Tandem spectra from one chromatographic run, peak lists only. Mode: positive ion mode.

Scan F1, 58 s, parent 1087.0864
120.0814 72
166.0880 205
188.0676 58
210.0467 99
306.0866 83
310.1322 63
407.1123 91
545.2981 85
625.1537 77
702.2568 69
922.0126 1000
923.0079 150
924.0099 54

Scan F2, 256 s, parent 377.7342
81.0758 204
95.8678 155
119.8863 171
180.0730 178
183.1507 181
188.1402 165
195.1436 171
199.0816 163
212.0889 183
217.1298 219
229.1545 1000
240.0367 186
240.1682 206
250.1179 168
250.1601 171
253.1275 160
254.1976 196
265.1620 308
266.1798 176
282.1920 468
283.1957 186
285.8339 186
296.2026 168
304.6766 211
306.0696 181
337.1037 176
360.9847 158
362.1414 181

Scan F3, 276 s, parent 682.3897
116.0730 146
185.1715 114
197.1300 108
229.1556 354
230.1137 716
230.1634 100
263.1398 104
344.1824 119
360.1910 1000
361.1965 193
383.2279 122
384.2082 91
412.2426 91
421.2590 95
422.2472 105
422.2870 94
442.2751 91
455.2591 114
511.9870 95
545.8018 133
583.3262 95
589.0829 103
635.4449 93
637.2953 89
638.3504 173
653.3611 481
654.3707 105
673.3983 97

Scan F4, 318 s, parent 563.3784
155.0005 171
169.1337 137
172.0703 139
178.9675 113
195.1184 143
203.1551 109
213.0073 169
254.0167 143
256.0453 141
288.9238 141
327.0294 132
330.9379 113
339.2199 126
344.0368 132
365.0179 120
366.8699 113
369.0205 122
369.0778 126
376.1692 145
378.8729 109
401.9745 160
405.0414 111
406.3226 126
433.0055 124
472.9614 175
487.7790 120
543.3271 126
563.3771 1000

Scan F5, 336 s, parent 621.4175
125.1579 111
149.0155 88
187.0236 97
202.1249 77
215.0167 86
248.9788 92
266.9713 99
275.1236 75
281.1075 86
294.9593 72
314.1274 80
325.0191 85
326.9680 80
338.2465 69
404.9411 81
439.0200 83
451.0935 80
462.0139 75
477.9850 69
478.8851 71
496.4175 72
539.6816 81
540.0112 111
558.9747 83
570.8480 81
594.3243 69
613.3357 86
621.4211 1000

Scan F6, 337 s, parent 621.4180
130.9956 72
155.0772 64
198.1429 73
209.1747 63
211.1430 61
229.0076 83
231.2452 72
303.2102 82
304.9817 66
328.0691 61
342.2545 79
343.2077 69
348.2160 61
351.1751 72
353.9447 84
368.9174 78
387.2339 75
402.2296 73
403.6862 70
407.4935 79
429.8798 74
436.9026 82
450.2371 61
464.3929 64
476.2050 77
505.9951 61
547.1427 78
621.4163 1000

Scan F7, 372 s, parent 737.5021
86.0985 145
117.0926 115
129.1005 140
167.0744 152
169.0226 157
221.0164 135
225.1494 145
226.9696 152
294.0418 130
312.3052 152
313.2158 135
324.1598 172
325.2201 132
332.8502 170
387.2379 115
408.8592 140
432.8895 147
437.1987 372
478.3028 130
560.1178 125
561.2946 160
565.5186 132
566.5090 115
619.0307 120
642.1122 117
691.0780 127
723.0509 127
737.5002 1000

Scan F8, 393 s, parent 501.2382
216.9949 97
217.7569 80
230.1372 87
240.1196 84
241.0446 97
244.0166 107
262.7335 85
269.0935 116
317.1443 410
318.1499 80
323.1564 90
326.0811 84
334.7351 90
335.1507 795
335.1894 126
336.1556 224
352.0214 89
353.0142 80
353.1621 963
353.2111 109
354.1703 178
355.1576 80
356.9581 84
373.2217 80
381.1167 82
403.2032 94
409.1907 1000
410.1905 260

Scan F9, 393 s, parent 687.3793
113.0328 69
115.9620 68
129.1073 85
140.0710 61
164.9332 66
164.9995 75
169.0174 80
217.0417 64
230.9280 73
317.1438 63
318.1464 62
324.1813 62
325.1771 75
335.1533 91
335.2017 60
336.1571 104
353.1648 96
353.2346 97
407.9673 62
409.1906 1000
410.2011 156
413.2818 62
450.2078 62
495.0459 60
560.7673 75
591.1258 64
595.3390 104
671.4448 58

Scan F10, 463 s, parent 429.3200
50.0091 101
120.0734 130
121.0995 93
154.9611 116
158.9458 75
164.9308 112
167.1491 79
188.9619 108
230.0440 159
244.0200 68
254.8923 108
256.2238 126
267.8756 106
270.7955 116
279.0454 101
283.2653 85
301.1339 91
309.2847 70
323.0731 118
325.3281 182
340.9874 79
359.9808 110
368.3531 72
395.0108 101
411.2024 87
423.0657 112
427.1727 91
429.3192 1000

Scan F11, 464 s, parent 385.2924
68.0299 85
80.0587 83
84.0852 150
121.1038 85
130.9980 101
145.0530 128
175.0270 85
204.0146 73
222.0402 67
231.9684 103
266.1797 77
283.2584 117
285.1821 81
287.1527 63
287.9854 132
297.2893 79
302.1625 61
302.2006 75
304.7181 55
324.3326 328
325.3352 75
326.3326 111
327.0728 69
341.1781 69
348.2905 101
349.2929 69
383.2777 83
385.2943 1000

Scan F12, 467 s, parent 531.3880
128.9558 124
143.0130 86
158.0245 102
162.0506 76
171.8095 104
175.0347 116
176.0777 100
178.1333 112
194.9378 112
216.1317 80
224.9881 140
235.1215 96
242.2805 138
246.1139 92
270.1770 84
272.9320 106
293.2070 76
316.8815 84
344.9037 92
350.9216 98
357.1418 112
386.8269 92
419.0428 104
445.1474 90
467.3103 86
491.7161 116
508.2555 100
531.3881 1000

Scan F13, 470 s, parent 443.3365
100.9992 74
111.1010 74
118.9261 87
124.9402 62
132.9895 98
143.0726 81
150.0927 88
184.0885 98
208.9737 63
209.0858 77
209.1404 90
221.0136 79
230.9342 57
235.2072 106
241.2424 74
269.8671 76
283.2580 66
284.2664 79
291.2026 76
340.3171 60
341.3253 92
342.3174 65
366.3505 60
373.2412 63
396.1058 65
408.2206 79
414.4618 84
443.3360 1000

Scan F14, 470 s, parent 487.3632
80.9487 110
106.9684 108
143.1464 48
171.0602 68
175.0008 149
176.0675 129
203.0306 104
205.1037 125
207.1014 102
211.9065 95
246.9758 135
247.1135 129
255.2383 95
265.2401 68
328.1343 149
330.1142 95
356.9396 87
371.1587 98
401.1584 62
469.0790 71
473.9784 93
480.1091 60
487.3623 1000

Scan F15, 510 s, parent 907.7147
87.0453 127
93.9002 51
199.1371 66
209.1110 57
242.2873 65
260.9412 53
307.2243 63
339.0032 67
347.1329 51
386.7638 82
395.2425 55
447.8309 51
462.2782 75
465.3533 1000
465.4370 83
466.2874 47
466.3604 257
466.4186 55
467.3599 144
467.4214 53
493.2815 50
521.3528 71
537.4940 57
544.7031 50
559.0255 54
560.3329 54
566.0034 61
663.4571 57

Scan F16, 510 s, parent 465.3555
83.0873 40
89.0637 33
102.0942 40
128.1061 35
132.1036 25
135.0097 30
147.1142 33
149.0251 40
198.9606 31
230.9881 31
231.0636 44
280.0551 31
311.1010 29
311.2923 283
312.3013 45
322.1546 34
328.3199 55
337.2307 25
353.2298 47
354.2511 47
355.2507 31
368.0927 36
368.3557 112
405.3330 33
409.1521 26
424.3249 29
447.4023 33
465.3546 1000

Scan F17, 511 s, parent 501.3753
149.0057 74
153.0734 109
164.9325 69
167.0664 80
172.0362 118
177.0523 89
215.1390 76
219.1699 54
240.9160 105
249.1575 87
252.8708 96
262.1727 130
266.8900 69
302.8535 56
304.2527 67
305.2174 109
324.1594 103
335.1458 83
335.2331 98
365.7053 116
376.0184 116
382.2580 69
457.2786 89
464.4910 71
482.2054 76
498.2871 109
499.2826 121
501.3766 1000

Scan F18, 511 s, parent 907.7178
87.0454 148
150.9849 138
176.0750 98
233.1746 117
236.9967 145
242.2843 208
243.2889 152
244.1094 155
269.9906 105
371.1617 129
376.0068 131
384.1921 112
398.8713 105
458.9380 110
464.6924 112
465.3541 1000
465.4084 112
466.3559 304
468.3838 136
469.2502 110
519.2674 218
532.9817 178
536.1082 103
658.1585 112
854.5350 105
889.3364 117
903.6989 119
904.7356 115

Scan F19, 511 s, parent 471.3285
49.9767 158
81.0792 155
85.0704 144
102.0913 267
108.8577 144
136.0603 144
147.1226 166
165.0886 253
171.1404 144
175.0372 155
225.1490 161
251.0506 161
253.8359 158
288.1670 180
307.1080 166
311.2926 1000
312.2932 153
325.2411 180
328.3185 215
329.3193 161
363.1588 158
368.3506 591
368.4094 150
369.3604 180
468.4340 177
468.5657 155
469.4470 215
471.3286 861

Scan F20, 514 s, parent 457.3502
95.0829 93
124.1104 104
151.0779 100
157.0987 104
162.9070 70
175.1398 115
177.0603 68
211.0359 68
223.1491 89
227.9467 83
233.0320 95
247.1940 43
249.9992 112
255.1711 89
277.2171 176
283.1910 95
319.1219 79
344.2209 112
374.3820 110
405.0410 78
410.1178 59
429.4550 83
451.4777 62
457.3505 1000

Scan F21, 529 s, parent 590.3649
125.0556 131
159.1059 116
184.0775 113
191.8720 166
199.1066 164
216.1288 171
219.0700 128
234.1532 126
262.1472 149
275.2754 113
278.1412 121
281.1576 149
296.1624 118
310.3137 141
340.1027 121
358.2059 161
401.4206 136
404.7532 116
419.2283 146
420.2321 141
432.9512 134
458.9640 121
478.2461 159
529.3502 128
530.3486 204
587.4097 116
588.4000 116
590.3642 1000

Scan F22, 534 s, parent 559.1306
144.0845 148
176.0695 134
177.0886 113
184.8912 115
185.8832 80
208.0573 106
224.0554 82
225.0355 110
228.0244 87
242.8436 85
256.2579 138
265.1907 112
281.1837 87
283.2609 89
301.0564 91
346.1706 80
349.3030 103
355.2729 91
361.0288 209
364.3300 94
375.0703 82
411.3138 94
419.2701 138
452.8552 82
490.5082 89
556.5934 99
557.2549 85
559.1306 1000

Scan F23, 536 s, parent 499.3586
108.0565 135
133.0673 145
141.8244 117
143.9750 79
163.1152 91
180.9113 155
184.8890 222
186.8958 109
213.2393 109
221.1935 73
280.0785 99
282.1917 89
289.1939 91
324.8614 127
327.0722 89
335.2187 216
335.3424 81
336.2677 95
387.2296 79
403.7897 107
413.3205 83
431.2282 85
442.2998 139
444.2837 105
496.3333 145
497.3249 103
497.4898 97
499.3569 1000

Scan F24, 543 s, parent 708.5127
95.0868 167
107.9677 205
149.0204 182
184.8860 173
250.1723 176
277.1454 170
323.1082 217
366.1505 150
394.9982 188
401.1339 191
402.2654 155
443.2956 176
464.2172 179
465.3743 170
477.2900 152
495.2666 284
496.2717 182
537.5243 161
538.4910 158
547.4634 164
551.3276 516
552.3272 202
553.3304 150
565.8436 194
590.6953 199
607.3858 1000
663.4545 742
664.4596 214

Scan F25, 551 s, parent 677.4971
107.9656 100
108.0896 145
117.0516 117
176.0645 188
180.9193 119
186.1492 127
204.1563 109
242.8471 152
262.1889 111
316.9063 102
375.9492 98
393.2813 100
418.2008 96
465.3699 100
475.3288 113
495.3948 98
495.8064 104
496.8206 135
537.4763 102
546.6402 133
551.3215 174
607.3342 100
607.3881 635
608.4030 299
641.6078 100
651.7689 131
663.4509 1000
664.4575 486

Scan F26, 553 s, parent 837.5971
89.0657 131
169.8453 94
173.0735 111
175.0350 107
178.1242 195
274.9057 92
301.1145 139
371.1696 100
399.2131 100
415.1859 131
416.2722 90
434.9973 113
440.2121 88
446.7301 84
447.7180 107
465.3615 113
476.1007 94
481.2328 102
481.4902 90
532.9786 94
537.4858 1000
599.5067 107
607.3638 117
613.3850 102
619.3864 98
685.4351 158
767.5690 94
837.5917 123

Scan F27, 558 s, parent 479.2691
50.0188 52
85.0209 74
107.9677 78
161.1307 117
180.1820 83
184.8863 116
199.1009 97
202.0513 65
218.0618 69
233.0805 49
256.1628 81
263.1716 92
263.1942 97
282.2751 70
328.2273 85
341.0821 81
380.2281 81
392.3120 61
399.2050 67
403.7857 76
415.3235 51
437.2722 85
446.2804 90
476.2740 67
477.3158 67
479.2667 1000

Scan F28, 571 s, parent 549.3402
96.0877 267
109.1025 500
121.0642 296
156.0738 262
165.0558 306
167.0715 286
169.0688 286
183.0634 947
185.0826 311
196.9133 272
201.0778 335
204.9466 315
234.1530 281
241.0998 277
243.0980 277
249.1136 262
270.1213 272
295.1537 369
353.9966 286
360.1798 345
379.2182 315
434.2542 607
438.2263 345
439.2264 592
491.3269 670
546.3784 602
547.3841 713
549.3376 1000

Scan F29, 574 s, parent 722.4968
86.0988 59
105.0692 54
116.9446 46
186.1201 55
191.1135 44
215.1692 50
327.2894 50
365.7184 51
387.2430 44
450.3863 43
495.2694 58
495.3394 53
496.0963 43
496.2661 78
516.8853 50
537.4417 49
551.3310 167
552.3266 143
552.4163 57
577.5404 63
607.3930 365
608.3951 155
663.4604 171
664.4603 114
665.5386 46
685.4374 1000
686.4427 177
703.4448 65

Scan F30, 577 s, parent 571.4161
91.0634 117
133.0832 71
162.0479 85
163.1201 73
184.8838 89
190.9037 69
197.0388 73
204.0738 105
210.0815 114
225.0684 88
239.0515 88
265.0905 93
285.2956 69
331.1472 83
353.1779 76
361.1424 74
377.2335 71
393.6950 86
410.7901 82
415.3475 80
431.1454 91
515.0810 76
517.2488 111
531.3043 79
535.6801 85
568.5823 74
569.2717 71
571.4191 1000

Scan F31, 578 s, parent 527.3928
135.1162 50
172.9895 50
175.0376 61
181.1550 63
184.8871 123
200.0336 84
207.0985 77
277.1755 58
283.2685 51
357.1348 47
365.3031 50
385.1814 74
387.2851 51
401.2220 56
411.3271 51
413.2970 48
429.2827 66
437.3394 54
482.0580 84
493.2697 50
505.3116 50
507.4141 66
509.4132 48
524.6184 67
525.2105 64
525.3198 52
525.5283 46
527.3902 1000

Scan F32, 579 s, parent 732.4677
99.8577 152
101.0631 176
174.1340 178
195.0020 147
231.1064 225
249.1117 159
260.1662 220
302.1307 161
306.1726 359
324.1807 149
387.2146 154
404.2619 159
405.1937 147
504.3066 166
510.8724 210
565.3525 188
565.5180 183
607.3989 183
672.4524 384
673.4557 193
673.4968 156
675.4047 200
686.4350 264
687.4456 821
688.4420 311
730.0117 215
730.4465 479
732.4629 1000

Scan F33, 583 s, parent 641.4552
98.1055 152
98.9243 136
115.0774 152
153.0568 159
188.1457 136
217.1240 138
217.1562 154
232.1321 159
234.1429 264
242.0985 184
249.9999 154
262.1454 175
280.1527 234
284.8108 179
298.1631 361
302.2078 258
336.2029 248
365.1968 138
410.3443 147
474.2860 170
477.3218 1000
478.3244 156
479.3256 170
532.2872 184
585.3856 170
617.4152 159
639.4297 202
641.4474 795

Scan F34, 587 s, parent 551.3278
97.1019 74
107.0877 79
110.0621 74
157.0863 89
162.0939 94
176.0701 72
177.1109 103
190.1280 82
191.1625 102
199.0928 76
207.1900 84
208.1297 74
216.0940 74
236.1327 156
239.1535 79
254.1503 96
255.1588 83
263.1803 84
291.1721 80
301.1396 105
391.2860 283
396.1453 114
400.9592 90
413.3172 79
415.1986 72
509.2742 80
549.3463 79
551.3290 1000

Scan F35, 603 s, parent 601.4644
80.9613 76
145.9858 83
158.9632 83
159.0735 106
162.0483 79
176.0648 73
178.9038 108
179.0980 89
183.1565 73
193.1935 92
199.1293 147
238.1677 73
251.1231 77
263.1076 70
282.3024 70
289.2958 90
299.1603 111
306.1600 92
310.2571 70
319.8295 87
341.2002 87
354.1919 90
376.2274 71
386.8627 71
515.9940 73
555.1562 80
592.8915 70
601.4656 1000

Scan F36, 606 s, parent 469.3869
132.9874 58
139.0966 47
140.9620 31
149.1336 41
172.0341 43
174.9720 46
175.0436 41
184.8933 36
230.1707 40
246.0896 77
250.0723 39
251.2525 34
258.1368 30
285.8106 44
295.3050 34
311.0914 40
318.0016 44
334.8012 47
341.3217 32
352.8056 42
355.0833 32
361.7937 49
382.3408 32
428.3035 31
431.9646 36
434.3436 42
466.3493 48
469.3879 1000

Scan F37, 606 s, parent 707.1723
162.9075 290
223.0587 390
224.0630 506
225.0483 273
226.0574 273
239.2429 290
284.2868 307
287.0116 424
299.0607 307
299.0825 398
301.0669 316
355.0642 307
356.0687 364
357.0698 303
361.0268 515
363.0257 307
371.1039 368
374.3023 277
432.0720 446
495.2749 273
577.3033 281
607.3939 979
608.3970 403
663.4666 446
664.4996 290
683.9695 294
705.5119 359
707.1694 1000

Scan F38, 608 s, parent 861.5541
149.0641 150
219.1729 85
267.1239 73
415.1767 896
416.1784 462
471.2376 972
472.2415 307
473.2443 143
527.3019 1000
528.3048 290
563.2296 287
564.2323 105
581.2425 423
582.2417 137
583.2393 91
584.3698 87
619.2924 266
620.2916 134
637.3035 306
638.3047 176
675.3597 102
676.3581 122
693.3563 202
731.4169 253
732.4170 93
749.4366 90
843.5420 74
861.5491 162

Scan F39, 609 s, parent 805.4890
98.0618 120
117.0914 140
131.0249 123
163.1133 239
175.1343 135
219.1726 166
223.0983 129
236.0853 125
270.2223 112
275.0869 135
293.1248 155
382.0089 204
415.1752 608
416.1784 213
417.1804 127
426.2799 151
471.2366 867
472.2365 116
527.2954 1000
528.2921 151
563.2289 159
581.2268 230
583.3251 114
619.2918 310
620.2959 191
675.3483 198
679.4367 135
787.4647 114

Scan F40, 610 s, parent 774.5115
115.1088 58
175.1310 70
179.1026 62
195.0040 58
200.1284 62
206.1804 76
209.1079 59
219.1724 64
237.8171 66
242.8620 66
255.1515 74
288.1598 59
289.1527 59
291.2184 57
316.1593 113
334.1695 106
355.0703 59
381.3833 72
433.2732 73
447.3006 55
517.3521 57
566.4570 57
654.4808 56
714.4849 85
718.4817 87
771.4589 62
772.4916 139
774.5085 1000

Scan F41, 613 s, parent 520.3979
133.1043 124
145.1004 129
149.0226 100
149.1003 86
173.1056 82
184.8920 89
187.1457 74
190.1228 125
191.1055 367
192.1046 99
205.1600 78
209.1167 77
214.1283 76
215.9560 94
232.1339 217
246.8470 74
250.1429 1000
250.2036 84
251.1457 209
278.1382 312
296.1484 275
328.8178 77
337.9682 76
408.2710 110
423.7228 92
472.3338 89
517.2034 76
520.3995 274

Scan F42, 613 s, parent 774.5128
237.1495 51
260.1775 63
277.1130 54
280.1746 58
285.0205 54
307.1581 56
315.1036 60
316.1490 68
332.1657 61
334.1660 78
350.1634 57
352.1796 54
355.8577 63
365.7962 55
437.2301 56
475.2816 68
477.8148 56
542.3478 62
546.9464 58
592.4059 53
602.3564 75
663.3846 75
712.4782 56
714.4899 130
715.4876 117
772.0021 95
772.4846 222
774.5109 1000

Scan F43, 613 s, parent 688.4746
58.0742 62
118.0926 64
177.1130 61
184.1122 66
190.8954 104
200.1145 74
208.8926 63
226.9181 74
251.0962 137
270.8990 67
280.1492 70
288.1178 73
289.1327 65
291.1453 61
308.1530 161
309.1530 98
313.2713 73
438.7736 65
476.2822 61
516.3389 71
576.3693 68
628.4462 130
629.4444 76
631.4144 69
685.4338 269
685.5690 74
686.4521 246
688.4763 1000

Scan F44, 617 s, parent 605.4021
135.0840 130
140.9053 141
165.1071 135
175.0561 145
179.1487 158
197.0801 145
208.8963 139
225.0722 229
227.0884 124
262.1446 122
285.8206 133
305.2426 128
306.2507 128
323.1447 118
366.9772 122
421.2584 156
434.3053 280
463.1908 133
491.1400 118
493.2766 421
494.3014 133
495.2647 219
597.6337 139
602.5217 124
602.5682 130
603.4095 531
603.6817 128
605.4050 1000

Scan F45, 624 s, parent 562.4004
68.9956 152
84.0504 163
107.9676 148
184.8928 221
227.1579 137
242.0267 137
281.2917 212
282.2783 646
299.3090 296
307.1072 217
308.1190 253
309.3272 358
310.3084 468
344.2540 135
363.1732 1000
364.1754 288
365.1694 176
371.1655 163
419.2298 755
420.2356 170
475.3025 453
477.3113 142
515.3212 193
559.3865 217
559.5229 302
559.7265 142
560.3918 335
560.5217 163

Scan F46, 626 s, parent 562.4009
107.9689 111
111.1153 115
113.0959 141
123.1178 135
184.8980 119
193.0851 115
242.8560 135
282.2832 1000
284.8121 133
291.2118 163
299.1524 107
299.3008 300
307.1011 133
309.1157 103
309.3231 151
310.3110 768
311.3236 204
327.3360 212
363.1695 442
364.1695 117
397.0308 109
419.2347 202
491.4508 141
525.5187 135
559.3815 159
559.5175 357
560.3840 194
560.8553 109

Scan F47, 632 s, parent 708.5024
206.1357 249
218.9175 274
265.1497 245
300.9753 245
302.2112 299
327.2206 261
337.1222 224
371.1628 415
371.2394 241
380.9931 237
402.0152 249
410.7472 237
427.2180 241
448.0052 232
451.3311 278
506.1794 253
540.3713 253
587.9411 228
663.4568 672
664.4524 1000
664.5985 274
704.4800 378
705.4536 498
705.5385 286
705.7997 228
706.4888 755
706.5868 365
706.9990 286

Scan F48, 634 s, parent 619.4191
132.0992 136
144.1088 157
168.1090 113
199.1348 145
224.0442 134
225.1465 132
232.9868 149
252.8681 128
280.9712 124
285.8102 143
315.1786 111
321.1640 122
323.9488 134
347.1783 111
350.2669 122
352.2192 124
365.1652 130
495.3336 128
507.2881 149
553.3964 113
557.4348 126
559.5171 199
573.3610 199
578.0336 117
579.5129 151
581.3600 113
617.4886 191
619.4199 1000

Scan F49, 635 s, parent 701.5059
138.1390 104
157.1192 295
162.0507 106
174.9848 127
186.1384 106
226.9413 113
236.1255 119
279.1246 117
327.3409 127
342.7732 112
342.9757 100
350.1848 130
360.7274 106
362.7615 121
371.2463 115
406.7795 104
459.3214 204
495.3111 102
516.4180 132
589.3736 251
590.3959 178
616.3773 110
626.4385 102
660.3539 104
675.4579 106
698.4566 214
699.4468 374
701.5069 1000

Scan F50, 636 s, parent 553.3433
87.0473 208
115.0793 171
158.9600 153
162.0531 182
176.0435 165
184.8885 150
203.1261 165
218.9229 150
261.1761 153
309.1967 150
316.9560 147
382.8105 251
426.0305 179
465.3873 156
485.1088 165
489.3868 208
493.4061 162
497.2825 1000
498.2810 182
499.2823 188
508.4619 231
510.4227 182
515.2937 197
547.7565 202
550.6416 543
551.6331 622
551.7184 153
553.3417 373

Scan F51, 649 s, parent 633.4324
158.9601 102
181.0821 121
186.9036 99
204.0594 114
226.9510 242
283.2675 99
303.3029 100
308.1028 95
309.6646 100
312.0374 99
330.9912 102
365.2525 104
383.1558 138
391.3001 100
409.1821 203
413.2107 146
449.2031 108
449.2410 100
467.1805 110
495.0577 146
507.8154 108
521.3098 282
549.4780 97
577.3409 117
578.4045 117
631.4138 117
631.6025 104
633.4291 1000

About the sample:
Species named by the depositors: Homo sapiens
Mass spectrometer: maXis
Study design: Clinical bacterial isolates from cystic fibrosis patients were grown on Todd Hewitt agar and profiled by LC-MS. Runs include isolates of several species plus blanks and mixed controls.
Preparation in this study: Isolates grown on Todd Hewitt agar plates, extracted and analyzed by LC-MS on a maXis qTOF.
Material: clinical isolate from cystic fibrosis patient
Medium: Todd Hewitt agar
Title: CF Strains Todd Hewitt Agar
